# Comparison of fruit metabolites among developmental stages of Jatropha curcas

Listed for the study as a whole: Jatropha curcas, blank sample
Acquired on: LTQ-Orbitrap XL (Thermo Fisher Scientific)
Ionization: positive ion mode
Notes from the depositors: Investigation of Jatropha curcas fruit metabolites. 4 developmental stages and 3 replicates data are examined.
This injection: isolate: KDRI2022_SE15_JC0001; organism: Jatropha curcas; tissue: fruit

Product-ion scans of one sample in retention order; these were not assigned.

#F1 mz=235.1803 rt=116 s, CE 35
86.025 (100), 166.008 (10)

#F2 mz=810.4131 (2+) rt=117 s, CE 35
308.239 (4), 456.108 (5), 665.878 (14), 666.485 (10), 667.292 (3), 680.061 (74), 681.005 (17), 722.354 (11), 723.070 (11), 728.131 (8), 736.377 (100), 737.075 (86), 737.993 (6), 787.806 (14), 788.611 (12), 793.207 (7), 794.055 (6), 801.737 (22), 802.482 (4), 994.434 (6), 995.478 (4), 1065.432 (16), 1066.414 (7), 1164.464 (29), 1165.526 (19), 1166.517 (4), 1221.494 (13), 1222.540 (8)

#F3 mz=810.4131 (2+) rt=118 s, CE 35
308.190 (3), 456.265 (2), 666.088 (13), 667.034 (3), 679.854 (29), 680.653 (32), 722.396 (7), 723.096 (8), 727.777 (2), 736.619 (100), 737.575 (24), 787.831 (9), 788.602 (10), 789.654 (2), 793.645 (7), 801.973 (29), 994.479 (4), 995.463 (2), 1065.403 (8), 1066.471 (5), 1164.453 (18), 1165.523 (12), 1166.507 (4), 1221.508 (8), 1222.569 (5)

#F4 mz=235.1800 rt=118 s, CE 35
86.050 (100), 87.095 (5), 166.181 (8)

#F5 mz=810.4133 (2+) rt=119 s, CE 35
308.292 (3), 456.240 (3), 665.939 (8), 666.689 (7), 679.856 (31), 680.636 (28), 722.644 (12), 728.068 (4), 736.567 (100), 737.530 (19), 787.920 (8), 788.619 (10), 793.124 (6), 794.085 (3), 801.709 (13), 802.559 (2), 994.456 (4), 995.504 (2), 1065.441 (8), 1066.477 (5), 1164.463 (20), 1165.494 (13), 1166.492 (5), 1221.529 (8), 1222.586 (5)

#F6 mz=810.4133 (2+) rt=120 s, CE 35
308.152 (3), 456.355 (2), 666.129 (14), 667.095 (3), 680.040 (49), 681.044 (10), 722.408 (7), 723.110 (10), 727.753 (2), 736.612 (100), 737.579 (19), 787.853 (8), 788.619 (10), 793.173 (5), 793.844 (2), 801.495 (8), 802.168 (21), 994.373 (4), 1065.465 (8), 1066.407 (5), 1164.434 (16), 1165.523 (11), 1166.547 (4), 1221.449 (6), 1222.491 (5), 1223.515 (2)

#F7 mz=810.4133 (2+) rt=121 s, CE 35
308.288 (3), 555.319 (2), 665.815 (8), 666.485 (6), 667.144 (2), 679.806 (28), 680.487 (30), 681.346 (4), 722.332 (8), 723.055 (8), 727.666 (4), 735.941 (5), 736.626 (100), 737.654 (17), 780.225 (2), 788.135 (17), 789.018 (3), 793.170 (4), 793.963 (3), 801.810 (12), 994.479 (4), 1065.504 (9), 1066.485 (3), 1164.438 (19), 1165.521 (12), 1166.526 (4), 1221.592 (8), 1222.539 (6)

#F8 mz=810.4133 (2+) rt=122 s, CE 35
308.183 (3), 456.227 (3), 538.275 (2), 666.074 (11), 667.046 (4), 679.879 (26), 680.542 (25), 681.548 (3), 722.609 (12), 727.712 (3), 736.586 (100), 737.583 (24), 787.858 (11), 788.566 (8), 792.764 (3), 793.701 (8), 801.403 (6), 802.070 (31), 994.373 (4), 1065.466 (8), 1066.451 (6), 1164.467 (17), 1165.485 (12), 1166.501 (5), 1221.471 (9), 1222.526 (4), 1223.443 (2)

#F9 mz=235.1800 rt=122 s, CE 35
86.027 (100), 166.111 (9)

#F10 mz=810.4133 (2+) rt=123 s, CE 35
308.211 (2), 456.326 (2), 665.770 (5), 666.487 (9), 680.059 (54), 681.011 (12), 722.561 (14), 723.493 (4), 727.629 (3), 728.347 (2), 736.575 (100), 737.624 (19), 787.843 (12), 788.565 (8), 789.380 (3), 793.271 (9), 794.085 (3), 801.380 (4), 801.990 (11), 994.409 (4), 1065.470 (7), 1066.449 (4), 1164.451 (18), 1165.521 (11), 1166.516 (4), 1221.510 (8), 1222.512 (5)

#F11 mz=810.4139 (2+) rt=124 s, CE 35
308.291 (6), 456.212 (4), 538.306 (4), 555.286 (3), 666.062 (22), 680.054 (80), 681.052 (18), 722.348 (9), 723.150 (11), 727.880 (6), 736.289 (81), 737.017 (100), 738.013 (11), 787.820 (15), 788.513 (8), 792.811 (4), 793.622 (8), 801.789 (42), 802.570 (11), 994.403 (7), 995.482 (3), 1065.477 (15), 1066.448 (7), 1164.422 (34), 1165.523 (17), 1166.556 (7), 1221.485 (11), 1222.537 (8)

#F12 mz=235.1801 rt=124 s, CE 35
86.064 (100), 87.101 (49), 151.108 (9), 166.059 (84), 221.171 (3)

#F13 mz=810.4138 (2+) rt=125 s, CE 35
308.288 (5), 456.138 (3), 666.061 (20), 666.923 (3), 680.046 (82), 681.051 (19), 722.691 (16), 723.469 (3), 727.741 (5), 728.659 (4), 736.341 (100), 737.077 (80), 738.011 (5), 788.050 (21), 789.156 (5), 793.125 (10), 794.028 (6), 801.776 (20), 802.554 (5), 994.453 (6), 1065.458 (12), 1066.437 (7), 1164.415 (27), 1165.582 (19), 1166.552 (5), 1221.501 (13), 1222.596 (8), 1223.577 (3)

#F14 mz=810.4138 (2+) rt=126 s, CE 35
308.254 (5), 439.086 (5), 456.211 (5), 665.867 (12), 666.527 (10), 679.786 (57), 680.523 (55), 681.442 (7), 722.344 (13), 723.078 (13), 728.553 (5), 736.320 (100), 737.074 (96), 738.012 (12), 788.070 (29), 789.094 (12), 793.146 (11), 793.930 (7), 801.978 (72), 994.437 (7), 1065.408 (13), 1066.402 (7), 1164.426 (39), 1165.490 (21), 1166.558 (6), 1221.476 (15), 1222.590 (10), 1223.543 (4)

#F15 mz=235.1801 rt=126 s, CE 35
86.075 (100), 87.059 (6), 166.064 (9)

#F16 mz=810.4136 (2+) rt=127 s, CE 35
308.285 (2), 665.835 (7), 666.606 (8), 680.076 (50), 681.021 (11), 722.666 (15), 727.893 (4), 736.587 (100), 737.586 (20), 787.967 (10), 788.622 (6), 793.560 (6), 801.790 (14), 994.376 (5), 995.459 (3), 1065.427 (7), 1066.461 (5), 1164.435 (17), 1165.516 (11), 1166.602 (2), 1221.502 (8), 1222.466 (5)

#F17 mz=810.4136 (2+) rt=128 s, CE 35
456.268 (4), 666.052 (20), 666.989 (5), 680.050 (77), 681.044 (20), 722.356 (11), 723.104 (14), 727.707 (6), 728.529 (3), 736.356 (91), 737.053 (100), 738.018 (12), 787.832 (16), 788.552 (22), 792.792 (4), 793.496 (8), 794.445 (3), 801.772 (36), 802.473 (14), 994.397 (5), 995.488 (3), 1065.471 (13), 1066.443 (7), 1164.431 (33), 1165.535 (21), 1166.548 (7), 1221.552 (13), 1222.585 (8)

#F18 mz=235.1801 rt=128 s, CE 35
86.039 (100), 87.109 (6), 166.112 (9)

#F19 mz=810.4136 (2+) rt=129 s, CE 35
308.215 (3), 456.148 (3), 666.092 (13), 666.997 (3), 679.825 (30), 680.636 (30), 722.600 (12), 723.641 (4), 728.293 (3), 736.609 (100), 737.580 (17), 787.831 (12), 788.601 (10), 793.238 (7), 793.983 (3), 801.880 (17), 994.335 (4), 1065.504 (7), 1066.500 (5), 1164.417 (19), 1165.490 (12), 1166.543 (4), 1221.527 (9), 1222.500 (5)

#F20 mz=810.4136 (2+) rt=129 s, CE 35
308.240 (2), 666.094 (11), 666.788 (5), 680.062 (45), 680.847 (10), 681.490 (4), 722.617 (12), 723.669 (4), 728.460 (2), 736.586 (100), 737.472 (21), 738.599 (2), 788.021 (14), 788.887 (4), 793.158 (7), 794.139 (4), 801.785 (26), 802.602 (6), 994.328 (5), 995.467 (2), 1065.560 (8), 1066.494 (4), 1164.438 (19), 1165.539 (12), 1166.502 (4), 1221.531 (8), 1222.525 (6), 1223.472 (2)

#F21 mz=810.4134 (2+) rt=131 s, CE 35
308.183 (2), 665.746 (7), 666.530 (7), 679.890 (34), 680.524 (25), 681.433 (3), 722.616 (10), 723.586 (2), 728.152 (4), 736.567 (100), 737.394 (14), 738.042 (6), 787.829 (9), 788.601 (10), 793.295 (5), 794.112 (3), 801.806 (15), 802.570 (3), 994.378 (4), 1065.387 (10), 1066.446 (4), 1164.412 (20), 1165.469 (9), 1166.519 (3), 1221.422 (8), 1222.447 (5)

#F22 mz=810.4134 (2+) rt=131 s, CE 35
308.255 (3), 666.062 (13), 667.002 (3), 679.828 (26), 680.611 (34), 722.724 (13), 723.668 (3), 727.791 (3), 728.540 (2), 736.598 (100), 737.524 (21), 787.805 (8), 788.414 (7), 789.080 (4), 793.148 (6), 794.070 (4), 801.746 (26), 802.510 (9), 994.460 (4), 995.407 (2), 1065.427 (9), 1066.481 (5), 1164.448 (20), 1165.489 (12), 1166.567 (4), 1221.477 (9), 1222.584 (5), 1223.516 (2)

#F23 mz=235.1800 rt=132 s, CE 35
86.083 (100), 87.054 (51), 151.139 (10), 166.080 (77), 195.093 (3), 221.151 (2)

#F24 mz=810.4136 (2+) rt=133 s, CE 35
308.227 (3), 456.246 (2), 666.111 (15), 667.176 (3), 680.036 (50), 681.009 (10), 722.610 (14), 723.439 (4), 727.759 (3), 736.533 (100), 737.418 (16), 738.024 (3), 788.066 (16), 789.150 (4), 793.143 (4), 793.982 (3), 801.341 (3), 802.030 (16), 994.420 (5), 995.372 (3), 1065.441 (9), 1066.429 (5), 1164.484 (19), 1165.460 (10), 1166.446 (5), 1221.622 (10), 1222.741 (5)

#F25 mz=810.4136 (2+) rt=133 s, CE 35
308.185 (5), 456.154 (4), 666.060 (20), 667.061 (6), 680.078 (76), 681.166 (15), 722.648 (20), 723.653 (5), 727.757 (5), 736.353 (95), 737.056 (100), 737.994 (11), 787.894 (22), 788.764 (14), 793.586 (10), 801.841 (41), 802.447 (9), 803.068 (5), 994.481 (7), 995.370 (5), 1065.437 (12), 1066.426 (9), 1164.472 (34), 1165.513 (21), 1166.525 (6), 1221.489 (15), 1222.512 (7), 1223.523 (4)

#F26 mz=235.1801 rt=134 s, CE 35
86.055 (100), 87.113 (6), 166.069 (7)

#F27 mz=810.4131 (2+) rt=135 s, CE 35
308.127 (5), 538.364 (3), 665.890 (13), 666.577 (13), 680.078 (91), 681.104 (16), 722.575 (22), 723.665 (5), 727.659 (6), 728.287 (3), 736.301 (95), 737.021 (100), 738.035 (7), 788.054 (26), 788.927 (5), 792.757 (4), 793.637 (12), 801.879 (25), 994.418 (7), 1065.448 (14), 1066.423 (6), 1067.461 (4), 1164.492 (37), 1165.539 (18), 1166.443 (4), 1221.343 (14), 1222.488 (11), 1223.545 (3)

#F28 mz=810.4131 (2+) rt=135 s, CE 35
308.207 (3), 456.226 (3), 665.802 (8), 666.545 (7), 680.085 (47), 681.072 (10), 722.629 (14), 723.535 (4), 727.910 (3), 736.636 (100), 737.733 (20), 787.791 (7), 788.573 (10), 792.759 (2), 793.382 (4), 794.065 (4), 801.372 (5), 802.026 (26), 994.334 (4), 995.401 (2), 1065.381 (8), 1066.412 (5), 1164.440 (18), 1165.497 (12), 1166.486 (4), 1221.513 (8), 1222.515 (5), 1223.657 (2)

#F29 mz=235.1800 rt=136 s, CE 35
86.030 (100), 87.056 (6), 166.043 (7)

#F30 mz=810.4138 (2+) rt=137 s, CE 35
308.179 (3), 456.291 (2), 666.168 (16), 667.041 (2), 680.091 (54), 680.980 (11), 681.715 (3), 722.623 (16), 723.623 (3), 727.679 (4), 736.559 (100), 737.508 (20), 788.073 (15), 788.879 (4), 793.322 (6), 794.093 (3), 801.848 (15), 994.442 (4), 995.410 (3), 1065.416 (8), 1066.430 (4), 1164.436 (19), 1165.455 (13), 1166.468 (5), 1221.494 (8), 1222.568 (5), 1223.481 (2)

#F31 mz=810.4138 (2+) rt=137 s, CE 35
308.123 (5), 666.086 (22), 667.073 (5), 680.039 (83), 680.938 (13), 681.547 (5), 722.585 (21), 723.561 (7), 736.386 (100), 737.044 (92), 738.035 (9), 787.856 (16), 788.458 (13), 789.076 (6), 793.188 (7), 794.071 (7), 801.764 (48), 802.552 (12), 994.437 (7), 995.414 (3), 1065.470 (17), 1066.412 (7), 1164.478 (32), 1165.535 (21), 1166.486 (7), 1221.489 (11), 1222.476 (7), 1223.546 (4)

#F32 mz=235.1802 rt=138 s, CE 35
86.043 (100), 87.014 (7), 166.081 (9)

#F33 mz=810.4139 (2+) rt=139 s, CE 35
308.267 (4), 439.198 (3), 665.825 (12), 666.467 (14), 680.039 (84), 681.085 (17), 722.592 (17), 723.451 (7), 727.829 (6), 736.343 (100), 737.091 (85), 738.006 (6), 788.099 (24), 789.238 (6), 793.193 (9), 794.053 (5), 801.727 (20), 802.482 (4), 994.429 (6), 995.388 (4), 1065.510 (14), 1066.463 (6), 1164.466 (28), 1165.519 (18), 1166.495 (7), 1221.493 (12), 1222.493 (9), 1223.621 (3)

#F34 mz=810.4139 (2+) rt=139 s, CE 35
308.224 (5), 665.840 (10), 666.514 (13), 679.854 (44), 680.466 (52), 681.614 (7), 722.393 (11), 723.072 (11), 727.750 (6), 736.410 (100), 737.063 (97), 738.016 (11), 787.857 (17), 788.648 (14), 793.239 (8), 793.997 (5), 801.807 (43), 802.492 (11), 994.438 (9), 995.475 (4), 1065.430 (12), 1066.489 (8), 1164.445 (29), 1165.495 (21), 1166.569 (8), 1221.500 (13), 1222.609 (10), 1223.576 (4)

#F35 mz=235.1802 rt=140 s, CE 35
86.020 (100), 87.066 (50), 151.049 (8), 166.067 (73), 194.947 (2), 221.172 (3)

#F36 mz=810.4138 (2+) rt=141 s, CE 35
456.203 (3), 538.364 (3), 666.099 (22), 667.018 (6), 680.056 (79), 681.024 (21), 722.263 (12), 723.027 (14), 727.685 (7), 728.519 (4), 736.410 (100), 737.205 (99), 780.269 (3), 788.128 (27), 789.103 (6), 793.166 (12), 794.125 (4), 801.786 (25), 994.311 (6), 995.482 (3), 1065.523 (13), 1066.447 (7), 1164.418 (30), 1165.508 (20), 1166.491 (7), 1221.510 (13), 1222.479 (10), 1223.493 (3)

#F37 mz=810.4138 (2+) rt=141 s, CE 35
308.202 (2), 456.180 (2), 555.322 (2), 665.837 (9), 666.670 (8), 679.854 (33), 680.568 (28), 681.606 (3), 722.627 (11), 723.517 (3), 727.858 (5), 735.992 (4), 736.640 (100), 737.410 (17), 738.073 (7), 787.793 (7), 788.561 (10), 793.269 (5), 801.943 (30), 994.393 (4), 1065.406 (8), 1066.473 (4), 1164.446 (18), 1165.453 (12), 1166.497 (4), 1221.447 (7), 1222.526 (4)

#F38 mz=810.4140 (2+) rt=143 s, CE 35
308.299 (4), 456.279 (4), 538.332 (3), 665.884 (11), 666.582 (13), 679.437 (4), 680.073 (81), 681.074 (19), 722.652 (18), 723.382 (5), 727.988 (12), 736.348 (100), 737.140 (87), 788.030 (25), 788.862 (6), 793.112 (7), 793.889 (8), 801.838 (25), 802.546 (4), 994.378 (9), 995.390 (4), 1065.423 (12), 1066.441 (9), 1164.479 (29), 1165.468 (18), 1166.436 (6), 1221.461 (11), 1222.564 (9)

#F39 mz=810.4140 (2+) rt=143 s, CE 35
308.243 (4), 538.154 (3), 666.107 (21), 667.150 (4), 679.768 (47), 680.664 (59), 722.649 (19), 723.588 (5), 727.801 (4), 728.631 (3), 736.313 (100), 737.117 (98), 788.111 (28), 789.034 (6), 793.117 (6), 794.113 (6), 801.790 (43), 802.547 (16), 994.408 (9), 995.371 (3), 1065.421 (15), 1066.402 (7), 1164.483 (33), 1165.567 (19), 1166.512 (5), 1221.538 (13), 1222.512 (8), 1223.536 (4)

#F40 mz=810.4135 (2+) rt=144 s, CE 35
308.175 (3), 456.169 (3), 665.787 (7), 666.440 (5), 667.056 (2), 679.850 (34), 680.519 (27), 681.437 (4), 722.674 (11), 723.603 (2), 727.727 (3), 736.565 (100), 737.545 (19), 787.851 (8), 788.591 (13), 793.247 (6), 794.098 (3), 801.792 (14), 802.556 (3), 994.437 (6), 995.516 (2), 1065.452 (8), 1066.515 (5), 1164.463 (20), 1165.533 (13), 1166.543 (4), 1221.516 (8), 1222.476 (5)

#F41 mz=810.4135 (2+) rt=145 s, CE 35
308.195 (3), 456.264 (3), 665.842 (8), 666.539 (7), 680.079 (53), 681.026 (11), 722.628 (12), 723.569 (3), 727.679 (3), 728.636 (2), 736.584 (100), 737.586 (22), 787.824 (8), 788.537 (11), 793.154 (6), 794.054 (4), 801.769 (28), 802.589 (6), 994.439 (4), 995.399 (3), 1065.410 (8), 1066.490 (5), 1164.495 (18), 1165.482 (11), 1166.517 (5), 1221.553 (8), 1222.626 (5)

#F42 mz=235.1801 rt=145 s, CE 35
86.058 (100), 87.094 (6), 166.066 (8)

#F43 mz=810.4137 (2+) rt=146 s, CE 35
308.249 (3), 456.153 (3), 666.068 (13), 680.050 (47), 681.131 (8), 722.665 (13), 727.699 (4), 728.413 (2), 736.586 (100), 737.556 (21), 787.852 (8), 788.549 (10), 793.397 (5), 794.265 (3), 801.855 (11), 994.312 (3), 1065.419 (8), 1066.470 (5), 1164.436 (19), 1165.505 (11), 1166.442 (3), 1221.470 (8), 1222.613 (5), 1223.549 (2), 1358.553 (3)

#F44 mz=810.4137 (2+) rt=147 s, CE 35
308.271 (3), 456.160 (2), 666.304 (12), 680.106 (50), 681.193 (9), 722.465 (8), 723.107 (6), 724.049 (3), 727.769 (3), 728.506 (3), 736.577 (100), 737.588 (26), 788.096 (15), 789.024 (4), 793.231 (6), 794.139 (4), 801.943 (31), 994.386 (4), 995.444 (2), 1065.444 (7), 1066.418 (4), 1164.450 (21), 1165.486 (11), 1166.498 (4), 1221.444 (7), 1222.567 (6), 1223.581 (2)

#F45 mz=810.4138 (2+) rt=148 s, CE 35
308.123 (4), 538.226 (3), 665.835 (13), 666.616 (13), 671.562 (4), 680.035 (85), 681.058 (17), 722.582 (21), 723.661 (5), 727.741 (5), 736.328 (100), 737.073 (92), 737.968 (5), 787.891 (17), 788.565 (14), 793.058 (6), 793.812 (7), 801.744 (19), 802.490 (3), 994.425 (6), 1065.428 (12), 1066.436 (6), 1164.473 (28), 1165.553 (19), 1166.480 (5), 1221.490 (12), 1222.555 (9), 1223.644 (4)

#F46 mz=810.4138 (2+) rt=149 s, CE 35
308.315 (4), 456.233 (4), 555.208 (3), 666.066 (23), 666.972 (4), 671.612 (3), 679.993 (67), 680.946 (19), 722.385 (12), 723.135 (13), 727.734 (5), 728.629 (3), 736.354 (77), 737.086 (100), 788.103 (26), 789.068 (5), 793.115 (10), 794.043 (6), 801.805 (45), 802.596 (7), 994.497 (6), 1065.412 (12), 1066.459 (9), 1164.456 (30), 1165.552 (20), 1166.546 (5), 1221.513 (13), 1222.573 (9)

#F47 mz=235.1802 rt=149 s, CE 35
86.038 (100), 87.074 (6), 166.144 (8)

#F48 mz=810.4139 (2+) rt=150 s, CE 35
308.182 (3), 456.251 (3), 665.839 (8), 666.606 (7), 679.781 (28), 680.544 (31), 681.480 (4), 722.925 (14), 727.627 (4), 728.412 (3), 736.605 (100), 737.609 (17), 788.108 (14), 789.023 (5), 793.153 (6), 794.016 (4), 801.345 (5), 802.003 (15), 994.384 (4), 1065.426 (10), 1066.449 (3), 1136.515 (2), 1164.518 (21), 1165.533 (12), 1166.509 (4), 1221.443 (6), 1222.505 (6), 1223.692 (2)

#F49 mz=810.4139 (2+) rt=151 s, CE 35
308.259 (5), 456.196 (5), 666.095 (22), 667.031 (7), 680.032 (79), 681.106 (21), 722.607 (19), 723.465 (6), 727.679 (6), 728.779 (4), 736.402 (100), 737.072 (98), 738.071 (10), 788.046 (23), 789.000 (6), 793.175 (7), 794.137 (6), 801.761 (46), 802.571 (11), 994.419 (7), 1065.349 (13), 1066.456 (9), 1164.463 (35), 1165.457 (20), 1166.470 (7), 1221.413 (14), 1222.566 (9), 1223.532 (4)

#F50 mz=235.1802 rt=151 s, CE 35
86.097 (100), 87.113 (46), 151.049 (11), 166.096 (76), 194.944 (3), 218.001 (2), 221.200 (2)

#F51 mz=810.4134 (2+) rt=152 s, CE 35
308.240 (2), 439.055 (2), 665.839 (8), 666.598 (6), 671.606 (2), 680.027 (53), 681.041 (12), 722.615 (14), 723.508 (3), 727.757 (5), 736.553 (100), 737.532 (19), 787.809 (7), 788.585 (11), 793.247 (4), 794.085 (5), 801.781 (13), 994.415 (4), 1065.424 (9), 1066.503 (5), 1164.476 (18), 1165.481 (11), 1166.538 (4), 1221.517 (9), 1222.571 (5), 1223.484 (2)
